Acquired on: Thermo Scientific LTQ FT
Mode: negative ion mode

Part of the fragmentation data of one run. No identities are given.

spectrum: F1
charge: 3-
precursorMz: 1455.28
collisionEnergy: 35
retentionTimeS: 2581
mz: [1434.11, 1427.44, 1422.91, 1428.28, 1429.29, 1426.54, 1417.01, 1433.33, 1412.59, 1434.92, 1415.98, 1418.99, 1432.54, 1422.01, 1421.23, 1401.53, 1418.08, 1423.80]
I: [100, 84, 75, 68, 63, 61, 59, 56, 55, 45, 41, 41, 37, 35, 32, 30, 30, 28]

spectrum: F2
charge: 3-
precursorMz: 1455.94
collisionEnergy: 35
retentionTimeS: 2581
mz: [1433.87, 1428.51, 1432.98, 1434.87, 1427.58, 1416.85, 1422.89, 1426.88, 1418.70, 1421.93, 1423.67, 1437.69, 1429.37, 1419.76, 1413.41, 1411.86, 1402.26, 1432.02]
I: [100, 88, 68, 67, 66, 64, 61, 58, 56, 51, 42, 40, 40, 37, 35, 33, 30, 29]

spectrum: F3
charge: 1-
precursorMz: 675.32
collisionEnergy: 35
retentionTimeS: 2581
mz: [573.08, 262.81, 574.31, 628.95, 657.34, 221.03, 411.19, 606.64, 590.19, 412.07, 629.76, 627.92, 641.17, 495.11, 590.98, 615.34, 630.83]
I: [100, 28, 18, 12, 12, 12, 10, 10, 10, 7, 7, 7, 6, 5, 5, 5, 4]

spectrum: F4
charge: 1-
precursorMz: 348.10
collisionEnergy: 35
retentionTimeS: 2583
mz: [304.00, 206.95, 290.93, 305.06]
I: [100, 86, 19, 4]

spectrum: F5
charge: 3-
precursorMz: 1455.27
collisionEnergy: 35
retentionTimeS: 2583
mz: [1433.63, 1417.19, 1422.55, 1428.04, 1427.16, 1434.33, 1416.16, 1426.19, 1429.01, 1432.63, 1435.03, 1423.53, 1402.14, 1405.65, 1418.78, 1410.83, 1415.23, 1413.41]
I: [100, 98, 85, 81, 79, 77, 62, 61, 58, 55, 43, 43, 42, 37, 37, 33, 33, 33]

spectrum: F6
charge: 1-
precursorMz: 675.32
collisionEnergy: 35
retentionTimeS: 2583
mz: [573.24, 574.28, 262.74, 411.13, 657.09, 630.08, 221.03, 584.93, 628.29, 627.33, 606.79, 629.00, 657.98, 495.12, 513.35, 589.90, 538.12, 323.03]
I: [100, 30, 28, 16, 13, 12, 11, 8, 7, 7, 7, 6, 6, 6, 6, 6, 5, 5]

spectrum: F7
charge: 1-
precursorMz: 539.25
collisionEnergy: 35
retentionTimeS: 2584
mz: [495.05, 492.92, 492.10]
I: [100, 4, 4]

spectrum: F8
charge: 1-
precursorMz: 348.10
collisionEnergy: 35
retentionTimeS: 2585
mz: [303.99, 207.00, 290.88, 305.10]
I: [100, 89, 25, 4]

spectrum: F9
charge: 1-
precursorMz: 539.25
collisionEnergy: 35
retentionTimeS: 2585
mz: [495.07]
I: [100]

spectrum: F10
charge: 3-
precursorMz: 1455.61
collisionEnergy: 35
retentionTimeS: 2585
mz: [1433.24, 1428.33, 1427.45, 1423.24, 1434.14, 1434.87, 1422.23, 1416.64, 1418.89, 1426.65, 1415.84, 1437.61, 1412.73, 1417.27, 1425.84, 1429.44, 1411.72, 1413.58]
I: [100, 98, 95, 92, 88, 77, 58, 58, 47, 41, 38, 36, 35, 32, 32, 31, 29, 28]

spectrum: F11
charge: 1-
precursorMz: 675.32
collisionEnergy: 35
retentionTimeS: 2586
mz: [573.10, 262.89, 629.29, 495.26, 606.92, 220.88, 563.12, 590.78, 630.91, 657.21, 585.05, 630.00, 574.08, 627.75, 607.97, 411.18, 616.59, 600.17]
I: [100, 33, 31, 26, 21, 18, 16, 15, 14, 13, 12, 11, 11, 10, 10, 10, 9, 8]

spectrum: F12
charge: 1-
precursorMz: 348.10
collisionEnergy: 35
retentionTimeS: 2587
mz: [303.99, 207.01, 290.86, 305.12, 208.08]
I: [100, 94, 25, 8, 5]

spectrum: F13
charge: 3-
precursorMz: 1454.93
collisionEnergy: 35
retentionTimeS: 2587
mz: [1434.20, 1428.18, 1427.13, 1432.67, 1416.80, 1423.04, 1422.32, 1418.78, 1426.21, 1415.93, 1412.72, 1411.64, 1413.64, 1421.64, 1429.13, 1433.39, 1410.32, 1420.81]
I: [100, 74, 59, 55, 46, 45, 34, 31, 29, 27, 27, 24, 23, 23, 22, 20, 19, 19]

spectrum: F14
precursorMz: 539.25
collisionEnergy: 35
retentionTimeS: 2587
mz: [495.06, 493.78, 496.92]
I: [100, 5, 4]

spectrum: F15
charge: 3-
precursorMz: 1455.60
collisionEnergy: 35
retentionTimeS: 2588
mz: [1427.59, 1434.11, 1416.32, 1428.65, 1422.86, 1433.29, 1426.31, 1434.95, 1422.00, 1413.04, 1419.31, 1432.49, 1411.86, 1417.25, 1423.78, 1437.82, 1429.54, 1418.20]
I: [100, 89, 82, 55, 53, 48, 45, 36, 33, 33, 29, 29, 29, 29, 26, 23, 20, 20]

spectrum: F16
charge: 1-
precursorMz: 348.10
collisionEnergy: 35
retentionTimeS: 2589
mz: [304.00, 207.00, 290.84, 305.06]
I: [100, 90, 21, 4]

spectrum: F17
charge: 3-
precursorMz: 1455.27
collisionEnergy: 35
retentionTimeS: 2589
mz: [1416.80, 1434.66, 1422.11, 1433.13, 1423.22, 1426.13, 1433.90, 1428.03, 1427.12, 1429.02, 1415.82, 1432.32, 1418.89, 1411.53, 1412.57, 1413.43, 1417.75, 1410.18]
I: [100, 96, 92, 90, 86, 81, 79, 77, 76, 71, 54, 53, 47, 38, 38, 37, 36, 33]

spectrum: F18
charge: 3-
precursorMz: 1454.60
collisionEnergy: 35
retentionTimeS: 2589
mz: [1433.81, 1427.67, 1432.22, 1422.89, 1416.59, 1428.46, 1434.71, 1419.36, 1412.89, 1433.07, 1417.52, 1418.49, 1426.70, 1405.01, 1429.36, 1421.95, 1423.82, 1425.94]
I: [100, 92, 58, 53, 48, 37, 36, 36, 35, 32, 30, 29, 28, 28, 28, 25, 25, 24]

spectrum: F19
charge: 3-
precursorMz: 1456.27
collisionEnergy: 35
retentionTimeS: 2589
mz: [1434.49, 1428.13, 1422.64, 1427.22, 1416.73, 1432.86, 1415.91, 1423.84, 1429.22, 1417.80, 1433.56, 1426.20, 1438.27, 1418.79, 1413.17, 1435.62, 1437.40, 1420.97]
I: [100, 62, 55, 53, 52, 41, 37, 29, 28, 27, 25, 22, 21, 20, 20, 17, 17, 17]

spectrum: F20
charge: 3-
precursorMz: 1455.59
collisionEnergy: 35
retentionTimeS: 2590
mz: [1434.18, 1428.05, 1426.96, 1416.56, 1433.31, 1423.17, 1422.38, 1413.86, 1419.14, 1418.13, 1412.83, 1432.42, 1435.07, 1425.92, 1429.04, 1421.44, 1429.91, 1401.49]
I: [100, 83, 79, 61, 56, 49, 46, 42, 37, 36, 33, 32, 30, 28, 27, 21, 21, 21]

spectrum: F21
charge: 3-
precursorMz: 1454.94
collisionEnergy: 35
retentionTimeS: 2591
mz: [1434.36, 1416.57, 1422.19, 1427.18, 1427.97, 1423.07, 1433.46, 1428.76, 1426.43, 1432.54, 1418.53, 1429.54, 1413.01, 1419.48, 1415.72, 1401.70, 1417.44, 1411.19]
I: [100, 82, 72, 70, 69, 58, 58, 55, 42, 39, 36, 36, 35, 34, 30, 28, 26, 26]

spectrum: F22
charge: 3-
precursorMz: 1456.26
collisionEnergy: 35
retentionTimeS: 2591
mz: [1433.97, 1427.53, 1422.50, 1426.53, 1428.55, 1416.19, 1432.96, 1413.01, 1417.10, 1435.02, 1423.45, 1411.76, 1431.90, 1419.09, 1418.17, 1430.00, 1421.59, 1401.53]
I: [100, 54, 47, 43, 42, 39, 36, 36, 35, 31, 30, 24, 24, 22, 20, 20, 20, 19]

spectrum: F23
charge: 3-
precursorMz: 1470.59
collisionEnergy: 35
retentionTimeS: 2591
mz: [1448.27, 1442.08, 1435.33, 1443.42, 1432.46, 1445.66, 1441.10, 1447.37, 1425.92, 1446.55, 1436.91, 1438.78, 1433.45, 1436.16, 1437.57, 1431.53, 1422.56, 1421.76]
I: [100, 88, 81, 78, 70, 64, 62, 61, 60, 59, 56, 53, 53, 52, 50, 44, 44, 38]

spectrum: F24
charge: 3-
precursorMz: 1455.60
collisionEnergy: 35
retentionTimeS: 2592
mz: [1434.41, 1427.34, 1422.88, 1428.17, 1433.10, 1416.57, 1415.95, 1417.55, 1428.87, 1418.86, 1426.30, 1421.97, 1413.09, 1437.64, 1433.70, 1421.08, 1429.68, 1415.11]
I: [100, 99, 94, 85, 64, 56, 54, 49, 47, 45, 43, 42, 38, 34, 32, 32, 31, 29]

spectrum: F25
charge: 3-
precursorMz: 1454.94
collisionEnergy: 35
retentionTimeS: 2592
mz: [1428.04, 1433.47, 1416.00, 1426.26, 1427.17, 1434.34, 1422.70, 1421.69, 1417.01, 1428.87, 1418.97, 1405.29, 1432.64, 1412.77, 1431.78, 1418.13, 1410.64, 1429.65]
I: [100, 92, 85, 83, 81, 80, 76, 64, 62, 55, 46, 43, 40, 39, 38, 38, 34, 32]

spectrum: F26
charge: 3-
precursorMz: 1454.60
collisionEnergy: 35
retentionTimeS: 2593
mz: [1433.87, 1428.02, 1416.36, 1429.34, 1432.91, 1438.02, 1422.69, 1423.35, 1434.83, 1426.35, 1412.52, 1427.12, 1421.81, 1413.58, 1405.15, 1419.64, 1420.75, 1410.20]
I: [100, 87, 55, 53, 52, 46, 44, 44, 43, 41, 39, 39, 34, 29, 28, 25, 22, 22]

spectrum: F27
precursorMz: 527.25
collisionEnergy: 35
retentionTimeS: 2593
mz: [425.11, 426.18, 468.80]
I: [100, 24, 10]

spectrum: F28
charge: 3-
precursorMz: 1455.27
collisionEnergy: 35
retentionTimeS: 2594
mz: [1422.62, 1427.51, 1433.52, 1434.46, 1416.65, 1428.56, 1432.59, 1418.80, 1417.58, 1423.44, 1426.58, 1415.96, 1411.17, 1412.15, 1429.69, 1421.66, 1425.81, 1405.02]
I: [100, 100, 90, 82, 82, 74, 57, 49, 48, 39, 39, 38, 38, 37, 36, 34, 34, 31]

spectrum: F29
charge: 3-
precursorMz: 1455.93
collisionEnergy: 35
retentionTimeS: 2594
mz: [1433.58, 1434.42, 1427.25, 1428.09, 1422.48, 1416.96, 1419.12, 1428.94, 1416.28, 1437.55, 1413.39, 1432.62, 1426.42, 1418.08, 1411.54, 1435.40, 1420.42, 1421.51]
I: [100, 93, 75, 73, 68, 60, 57, 56, 53, 44, 43, 36, 35, 34, 31, 30, 28, 27]

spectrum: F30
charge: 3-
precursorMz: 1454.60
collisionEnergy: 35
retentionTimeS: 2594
mz: [1434.10, 1416.18, 1426.35, 1428.01, 1422.15, 1423.08, 1427.30, 1433.17, 1432.16, 1429.25, 1412.80, 1421.34, 1418.68, 1416.89, 1415.00, 1401.56, 1411.21, 1419.40]
I: [100, 62, 59, 54, 52, 49, 47, 46, 42, 41, 32, 32, 25, 23, 23, 21, 21, 21]

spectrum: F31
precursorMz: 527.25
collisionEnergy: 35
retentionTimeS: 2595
mz: [425.16, 426.24, 468.78, 470.75]
I: [100, 26, 11, 5]

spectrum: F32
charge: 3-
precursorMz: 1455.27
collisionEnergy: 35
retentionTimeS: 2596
mz: [1433.50, 1427.72, 1434.49, 1426.94, 1416.64, 1429.18, 1422.46, 1415.84, 1423.26, 1432.42, 1417.53, 1411.93, 1413.26, 1421.66, 1402.01, 1412.61, 1431.49, 1404.40]
I: [100, 82, 78, 75, 60, 59, 52, 49, 49, 47, 34, 31, 30, 25, 25, 23, 22, 22]

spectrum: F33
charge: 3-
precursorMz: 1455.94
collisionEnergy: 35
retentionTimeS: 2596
mz: [1434.10, 1427.81, 1433.24, 1423.03, 1422.27, 1426.87, 1417.41, 1435.06, 1416.53, 1428.70, 1419.09, 1429.45, 1415.77, 1405.39, 1425.96, 1432.37, 1413.30, 1412.38]
I: [100, 84, 64, 63, 60, 52, 52, 43, 42, 38, 37, 37, 34, 31, 27, 25, 24, 21]

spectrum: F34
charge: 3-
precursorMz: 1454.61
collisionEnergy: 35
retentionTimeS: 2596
mz: [1433.89, 1422.81, 1432.97, 1427.64, 1426.95, 1426.14, 1419.15, 1416.47, 1428.25, 1421.70, 1415.71, 1429.14, 1434.58, 1417.07, 1412.85, 1401.74, 1418.19, 1431.87]
I: [100, 93, 91, 68, 66, 63, 57, 54, 51, 48, 47, 46, 41, 38, 35, 30, 29, 29]

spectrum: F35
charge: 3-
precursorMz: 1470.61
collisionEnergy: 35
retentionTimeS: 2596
mz: [1443.78, 1446.31, 1447.70, 1435.49, 1447.02, 1437.18, 1432.33, 1448.65, 1433.29, 1441.51, 1442.82, 1426.34, 1436.34, 1434.28, 1430.89, 1431.69, 1442.19, 1438.35]
I: [100, 98, 88, 84, 82, 72, 71, 57, 57, 56, 52, 51, 50, 44, 44, 41, 38, 35]

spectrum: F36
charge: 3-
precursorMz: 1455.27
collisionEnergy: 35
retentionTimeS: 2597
mz: [1427.24, 1433.17, 1422.84, 1416.24, 1434.87, 1428.67, 1434.09, 1426.07, 1413.23, 1428.04, 1417.97, 1429.48, 1422.04, 1419.87, 1412.22, 1431.91, 1401.59, 1417.04]
I: [100, 92, 67, 60, 57, 51, 45, 45, 40, 37, 29, 29, 28, 27, 26, 25, 24, 23]

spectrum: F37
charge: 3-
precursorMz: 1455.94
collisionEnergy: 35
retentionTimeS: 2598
mz: [1434.65, 1427.61, 1428.74, 1433.61, 1416.02, 1417.13, 1422.50, 1423.33, 1432.45, 1426.51, 1411.54, 1419.05, 1437.77, 1421.64, 1407.70, 1419.76, 1405.70, 1410.26]
I: [100, 99, 90, 89, 82, 75, 73, 64, 60, 48, 48, 41, 40, 36, 30, 28, 27, 25]

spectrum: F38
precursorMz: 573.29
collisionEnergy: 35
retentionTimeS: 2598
mz: [555.24, 411.21, 556.26, 217.04, 363.26, 265.17, 412.08, 203.18, 348.99, 247.06, 347.91, 221.04, 529.04, 526.91, 543.34, 349.99, 367.37]
I: [100, 45, 24, 21, 20, 20, 14, 8, 7, 6, 6, 6, 6, 6, 5, 5, 4]

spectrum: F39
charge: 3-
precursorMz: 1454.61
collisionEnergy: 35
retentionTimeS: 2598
mz: [1427.67, 1433.15, 1434.07, 1416.79, 1422.38, 1423.20, 1421.65, 1416.10, 1412.37, 1428.80, 1426.00, 1401.79, 1431.97, 1418.82, 1415.18, 1411.26, 1413.11, 1406.81]
I: [100, 62, 60, 48, 47, 38, 32, 31, 30, 26, 26, 25, 23, 22, 20, 18, 17, 14]

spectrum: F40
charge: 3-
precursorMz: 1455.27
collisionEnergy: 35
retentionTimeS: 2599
mz: [1416.12, 1427.61, 1433.88, 1434.63, 1422.76, 1432.89, 1428.48, 1417.25, 1426.84, 1423.63, 1419.37, 1429.26, 1432.15, 1413.30, 1421.78, 1402.48, 1405.59, 1437.75]
I: [100, 98, 95, 64, 60, 57, 56, 47, 47, 46, 42, 40, 34, 32, 30, 25, 24, 23]

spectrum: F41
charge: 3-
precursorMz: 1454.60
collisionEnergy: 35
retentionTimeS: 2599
mz: [1427.93, 1433.69, 1426.74, 1434.49, 1422.66, 1432.63, 1416.97, 1416.12, 1418.85, 1423.43, 1429.76, 1428.91, 1412.57, 1408.36, 1421.53, 1411.45, 1419.69, 1401.94]
I: [100, 94, 90, 66, 62, 58, 52, 45, 40, 40, 38, 33, 30, 30, 30, 27, 24, 19]

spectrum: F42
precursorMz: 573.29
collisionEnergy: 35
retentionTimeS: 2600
mz: [555.16, 411.21, 556.25, 217.21, 203.19, 363.14, 349.13, 265.14, 412.24, 221.16, 364.21, 543.31, 367.24, 347.71, 247.12, 266.22]
I: [100, 39, 35, 19, 14, 13, 11, 10, 7, 7, 7, 6, 5, 5, 5, 4]

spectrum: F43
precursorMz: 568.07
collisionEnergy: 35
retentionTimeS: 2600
mz: [347.81, 207.03, 304.13, 520.99, 218.89, 348.75, 432.59, 521.85, 498.59, 324.81]
I: [100, 27, 14, 6, 6, 6, 5, 5, 5, 5]

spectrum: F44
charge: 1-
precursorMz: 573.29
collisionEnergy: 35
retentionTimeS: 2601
mz: [555.22, 556.28, 411.22, 363.21, 217.09, 349.08, 265.17, 412.25, 203.12, 347.81, 543.35]
I: [100, 35, 31, 19, 15, 12, 10, 8, 7, 5, 5]

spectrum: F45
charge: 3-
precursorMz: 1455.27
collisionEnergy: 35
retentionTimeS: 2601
mz: [1434.04, 1428.49, 1427.53, 1426.43, 1423.17, 1422.22, 1432.95, 1416.00, 1419.43, 1417.42, 1418.39, 1432.01, 1413.63, 1411.81, 1435.24, 1412.77, 1410.59, 1416.73]
I: [100, 82, 69, 65, 61, 58, 56, 48, 47, 35, 32, 32, 26, 25, 25, 24, 23, 23]

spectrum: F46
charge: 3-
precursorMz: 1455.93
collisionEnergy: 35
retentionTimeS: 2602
mz: [1428.37, 1434.43, 1422.53, 1427.27, 1433.62, 1432.72, 1416.20, 1426.24, 1423.36, 1412.44, 1429.61, 1419.77, 1437.65, 1421.48, 1416.95, 1413.37, 1418.88, 1411.27]
I: [100, 81, 67, 65, 61, 61, 49, 42, 39, 38, 34, 33, 33, 32, 30, 27, 27, 25]

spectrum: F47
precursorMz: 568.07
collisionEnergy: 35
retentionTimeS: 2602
mz: [347.79, 207.00, 304.08, 500.77, 218.82, 521.90, 484.88]
I: [100, 29, 28, 9, 8, 5, 5]

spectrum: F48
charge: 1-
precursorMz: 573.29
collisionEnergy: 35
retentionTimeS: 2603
mz: [555.18, 411.19, 556.22, 363.23, 217.05, 265.15, 412.24, 203.11, 349.07, 350.22, 347.94, 364.16, 266.20, 367.19]
I: [100, 44, 42, 22, 22, 16, 15, 11, 11, 5, 5, 4, 4, 4]

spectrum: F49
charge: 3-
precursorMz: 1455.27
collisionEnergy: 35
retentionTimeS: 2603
mz: [1434.07, 1427.42, 1422.83, 1433.02, 1416.41, 1426.40, 1429.14, 1428.43, 1435.00, 1419.63, 1417.33, 1418.58, 1423.86, 1412.52, 1431.92, 1421.82, 1411.41, 1415.49]
I: [100, 92, 76, 62, 59, 48, 39, 38, 38, 38, 37, 37, 33, 32, 31, 30, 30, 28]

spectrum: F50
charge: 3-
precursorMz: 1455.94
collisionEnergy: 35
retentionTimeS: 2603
mz: [1434.96, 1427.97, 1422.91, 1433.61, 1429.00, 1416.39, 1427.32, 1437.74, 1421.95, 1419.10, 1434.27, 1426.69, 1432.85, 1417.21, 1418.08, 1411.25, 1423.85, 1412.61]
I: [100, 99, 98, 93, 85, 78, 73, 65, 63, 59, 53, 52, 50, 49, 47, 46, 46, 41]

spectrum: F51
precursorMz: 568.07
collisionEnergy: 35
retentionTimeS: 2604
mz: [347.86, 207.02, 303.91, 498.75, 348.79, 483.10, 522.93, 520.98, 500.33]
I: [100, 19, 14, 8, 6, 6, 5, 5, 4]

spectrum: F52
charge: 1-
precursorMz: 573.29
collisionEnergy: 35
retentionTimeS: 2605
mz: [555.25, 411.13, 556.21, 363.22, 216.97, 203.17, 265.20, 349.05, 412.19, 347.79, 218.16, 247.27]
I: [100, 38, 35, 18, 16, 14, 12, 11, 8, 7, 5, 5]

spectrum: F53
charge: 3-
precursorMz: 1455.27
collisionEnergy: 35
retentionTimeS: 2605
mz: [1434.08, 1427.89, 1433.30, 1422.82, 1426.28, 1415.95, 1416.61, 1417.39, 1421.96, 1432.47, 1428.72, 1419.37, 1412.99, 1434.99, 1427.06, 1429.50, 1405.53, 1423.54]
I: [100, 74, 57, 56, 52, 46, 43, 41, 38, 37, 36, 35, 34, 32, 30, 28, 28, 26]

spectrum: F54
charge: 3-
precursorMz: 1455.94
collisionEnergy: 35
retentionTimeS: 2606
mz: [1427.58, 1423.06, 1433.58, 1416.49, 1434.29, 1422.14, 1432.89, 1428.75, 1426.71, 1413.08, 1435.16, 1401.54, 1429.70, 1415.39, 1419.29, 1412.09, 1425.89, 1417.25]
I: [100, 75, 69, 67, 62, 60, 51, 47, 43, 37, 36, 33, 32, 31, 30, 29, 26, 25]

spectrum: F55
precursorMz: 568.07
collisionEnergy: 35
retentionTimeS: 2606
mz: [347.74, 206.98, 304.16, 521.66, 218.99, 348.85, 522.76]
I: [100, 24, 12, 9, 6, 5, 4]

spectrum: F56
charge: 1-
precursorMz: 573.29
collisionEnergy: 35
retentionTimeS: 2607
mz: [555.16, 411.21, 556.25, 217.11, 349.14, 265.19, 363.18, 347.95, 412.25, 203.11, 247.18]
I: [100, 46, 33, 21, 17, 16, 14, 12, 8, 7, 4]

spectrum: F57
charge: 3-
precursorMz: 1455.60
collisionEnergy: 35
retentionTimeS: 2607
mz: [1434.31, 1422.51, 1433.48, 1427.09, 1428.04, 1416.73, 1429.03, 1432.55, 1415.93, 1435.17, 1412.23, 1413.09, 1417.67, 1423.56, 1419.26, 1411.41, 1405.72, 1426.31]
I: [100, 86, 85, 83, 78, 55, 52, 52, 48, 37, 35, 34, 34, 32, 31, 27, 26, 26]

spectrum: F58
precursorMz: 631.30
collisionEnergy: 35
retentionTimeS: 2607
mz: [469.15, 573.12, 613.13, 561.82, 614.17, 611.79, 594.98, 263.08, 583.67, 574.08, 221.09, 584.95, 483.07, 564.14, 470.21, 410.99, 494.41, 596.24]
I: [100, 72, 46, 19, 19, 17, 17, 17, 16, 16, 16, 15, 15, 15, 14, 12, 11, 10]

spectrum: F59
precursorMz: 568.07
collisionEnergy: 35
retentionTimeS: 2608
mz: [347.79, 207.10, 304.05, 521.28, 483.14, 500.75, 484.51, 348.87]
I: [100, 20, 12, 6, 6, 5, 5, 4]

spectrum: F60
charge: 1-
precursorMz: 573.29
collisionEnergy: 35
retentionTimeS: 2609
mz: [555.26, 411.22, 556.28, 217.13, 363.16, 412.35, 265.17, 347.87, 203.19, 349.04, 350.04, 527.33, 364.13, 504.97, 543.14, 266.37, 549.33]
I: [100, 46, 42, 29, 28, 15, 15, 14, 13, 12, 11, 7, 7, 6, 5, 4, 4]

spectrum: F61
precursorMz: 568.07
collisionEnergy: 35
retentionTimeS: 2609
mz: [347.81, 207.04, 304.07, 520.99, 348.86, 522.61, 498.77]
I: [100, 19, 19, 13, 6, 6, 5]

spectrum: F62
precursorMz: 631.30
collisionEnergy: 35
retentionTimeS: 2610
mz: [469.23, 613.22, 573.23, 574.26, 587.82, 262.91, 366.11, 614.14, 562.42, 470.12, 405.39, 583.98, 569.03, 275.20, 493.81, 325.07, 612.23, 611.61]
I: [100, 63, 63, 33, 27, 25, 21, 18, 17, 15, 15, 14, 12, 12, 10, 10, 10, 10]

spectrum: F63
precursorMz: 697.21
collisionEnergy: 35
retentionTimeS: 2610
mz: [599.50, 348.02, 653.06, 593.10, 600.55, 638.76, 619.14, 207.01, 538.06, 620.17, 304.21, 640.74, 560.49, 581.75, 539.06, 601.19, 514.93, 460.18]
I: [100, 73, 64, 50, 38, 36, 31, 29, 25, 22, 20, 20, 20, 19, 14, 13, 12, 11]

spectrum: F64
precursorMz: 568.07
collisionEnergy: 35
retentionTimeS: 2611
mz: [347.88, 206.99, 304.08, 521.99, 218.97]
I: [100, 21, 15, 6, 5]

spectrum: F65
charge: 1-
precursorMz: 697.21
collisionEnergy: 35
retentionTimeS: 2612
mz: [347.89, 593.15, 599.44, 619.09, 537.86, 207.08, 653.18, 600.50, 640.73, 638.76, 629.81, 304.22, 651.23, 583.26, 594.03, 601.48, 560.61, 672.91]
I: [100, 75, 65, 38, 34, 33, 31, 31, 28, 26, 24, 22, 16, 13, 12, 12, 11, 11]

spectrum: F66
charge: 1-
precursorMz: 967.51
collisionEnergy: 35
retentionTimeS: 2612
mz: [921.27, 922.43]
I: [100, 5]

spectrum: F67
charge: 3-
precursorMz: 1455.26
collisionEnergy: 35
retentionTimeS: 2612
mz: [1426.43, 1434.56, 1433.36, 1428.01, 1427.35, 1416.89, 1423.12, 1428.78, 1421.66, 1413.16, 1415.99, 1419.38, 1412.35, 1418.56, 1433.96, 1432.46, 1422.45, 1414.19]
I: [100, 92, 84, 73, 71, 67, 63, 59, 59, 56, 54, 44, 43, 42, 41, 34, 30, 30]

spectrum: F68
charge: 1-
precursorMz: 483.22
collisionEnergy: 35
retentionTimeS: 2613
mz: [425.10, 437.82, 426.12, 415.99]
I: [100, 30, 28, 21]

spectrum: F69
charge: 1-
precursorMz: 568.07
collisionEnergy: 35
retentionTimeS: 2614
mz: [347.83, 207.14, 303.98, 348.92, 521.45, 483.16]
I: [100, 22, 21, 7, 6, 5]

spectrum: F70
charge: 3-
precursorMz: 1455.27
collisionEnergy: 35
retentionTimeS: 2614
mz: [1433.48, 1427.24, 1428.01, 1416.22, 1434.21, 1422.92, 1421.91, 1426.17, 1417.13, 1428.89, 1432.24, 1412.64, 1419.14, 1418.30, 1434.83, 1413.58, 1411.62, 1410.61]
I: [100, 82, 73, 68, 67, 65, 59, 48, 48, 47, 47, 39, 39, 37, 31, 30, 29, 27]

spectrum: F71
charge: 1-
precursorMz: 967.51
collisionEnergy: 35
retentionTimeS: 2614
mz: [921.35, 919.52]
I: [100, 4]

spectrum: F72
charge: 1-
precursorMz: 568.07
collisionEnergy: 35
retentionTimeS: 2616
mz: [347.89, 206.89, 521.85, 304.00, 348.85, 521.05, 483.25, 484.55]
I: [100, 14, 10, 9, 5, 5, 5, 4]

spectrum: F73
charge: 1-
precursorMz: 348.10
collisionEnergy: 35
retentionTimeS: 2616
mz: [206.98, 304.02, 290.81, 305.00, 208.01]
I: [100, 91, 26, 19, 11]

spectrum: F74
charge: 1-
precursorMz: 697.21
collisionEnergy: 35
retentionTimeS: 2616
mz: [599.38, 593.10, 347.99, 652.98, 618.94, 640.73, 537.91, 678.49, 651.69, 650.84, 638.65, 601.36, 207.02, 494.12, 628.38, 619.87, 561.69, 582.14]
I: [100, 96, 87, 83, 56, 43, 35, 28, 27, 22, 21, 20, 19, 17, 17, 16, 16, 15]
